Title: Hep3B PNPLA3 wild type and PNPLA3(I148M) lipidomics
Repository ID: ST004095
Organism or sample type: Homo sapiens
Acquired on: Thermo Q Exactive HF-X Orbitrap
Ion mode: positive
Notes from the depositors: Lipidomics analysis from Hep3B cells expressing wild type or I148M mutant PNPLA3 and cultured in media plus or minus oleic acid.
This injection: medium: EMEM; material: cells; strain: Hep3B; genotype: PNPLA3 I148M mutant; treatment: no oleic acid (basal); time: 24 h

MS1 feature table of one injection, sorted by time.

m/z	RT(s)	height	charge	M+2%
794.4937	568	6.5e5	-	-
708.5334	568	6.5e5	-	-
765.5197	568	5.2e5	-	-
776.5195	569	6.4e6	1	-
743.4806	569	6.3e5	-	-
385.2734	570	6.3e5	-	-
750.5064	572	4.6e6	1	-
677.5588	573	2.8e6	1	-
748.5506	573	1.8e6	1	-
549.4873	573	9.6e5	1	-
852.5750	573	8.5e5	-	-
353.3047	573	6.9e5	-	-
566.4178	574	4.2e6	1	6
830.4956	574	9.4e5	1	-
801.5965	574	6.0e5	-	-
608.4645	575	2.3e6	1	-
888.5585	575	6.3e5	1	-
833.5760	577	6.4e5	-	-
820.5089	577	5.8e5	-	-
688.4911	578	4.8e6	1	-
752.5758	578	7.6e5	1	-
547.4719	578	5.0e5	-	-
852.5564	578	2.0e6	1	-
742.5376	579	3.4e6	-	-
924.2695	579	1.8e6	1	71
768.4930	579	1.2e6	1	25
736.3426	579	8.7e5	-	-
774.5699	580	1.3e6	-	-
724.7988	580	8.5e5	-	-
736.5471	580	7.6e5	-	-
774.2169	580	6.9e5	-	-
786.9674	580	6.5e5	-	-
734.5700	580	6.2e5	1	-
731.4651	580	5.5e5	-	-
856.5113	580	5.0e5	-	-
784.5671	581	6.3e5	-	-
903.4968	581	5.8e5	-	-
798.5629	582	1.9e6	-	-
780.6190	582	6.5e5	-	-
881.5145	583	4.6e6	1	15
214.4624	583	8.6e5	-	-
722.5890	583	7.9e5	-	-
1227.7568	584	6.8e6	1	24
1040.6728	584	1.9e6	1	25
1735.0839	584	1.5e6	1	60
780.6381	584	9.3e5	-	-
1597.0310	584	8.7e5	1	55
1589.0625	584	8.0e5	1	-
523.4721	584	7.2e5	-	-
897.4814	584	7.1e5	1	-
775.5752	584	7.1e5	-	-
716.5211	585	3.7e6	1	-
1249.7381	585	3.3e6	1	24
1244.7828	585	3.2e6	1	30
689.6286	585	1.0e6	-	-
760.4872	585	9.5e5	1	-
799.5690	585	9.2e5	-	-
1468.0371	585	9.0e5	1	-
325.2734	585	7.9e5	-	-
776.5773	585	7.5e5	-	-
842.5808	585	5.1e5	-	-
788.5221	586	2.5e6	1	-
597.4878	586	2.2e6	1	-
708.5536	586	8.2e5	1	-
1761.1005	586	7.8e5	1	77
850.5980	586	5.0e5	-	-
750.5637	587	5.1e6	1	-
1623.0463	587	1.0e6	1	49
711.5405	587	7.0e6	1	8
766.5947	587	1.7e6	1	-
721.5862	587	1.3e6	-	-
730.4611	587	1.3e6	-	-
826.5944	587	1.1e6	1	-
786.6004	587	8.1e5	-	-
340.2925	587	7.4e5	-	-
838.5574	587	6.8e5	-	-
907.5304	588	5.2e6	1	16
840.5738	588	2.2e6	1	-
1787.1187	588	1.2e6	1	62
387.2890	588	1.0e6	-	-
923.4957	588	9.0e5	1	-
823.5484	588	8.4e5	-	-
214.4585	588	8.2e5	-	-
816.5742	588	7.0e5	1	-
690.4959	588	5.1e5	-	-
734.5522	588	5.1e5	-	-
671.5481	588	5.0e5	-	-
1615.0793	589	6.8e5	1	56
929.5114	589	6.7e5	1	-
227.0702	590	1.2e6	-	-
628.5285	590	9.4e5	-	-
906.5926	590	5.5e5	-	-
1793.0733	590	5.3e5	-	-
790.5898	592	7.8e5	-	-
743.5406	593	1.7e6	-	-
756.6341	593	9.0e5	-	-
929.5946	593	6.8e5	1	-
859.5919	593	5.4e5	-	-
793.5568	594	5.9e6	-	-
576.5065	594	1.2e6	-	-
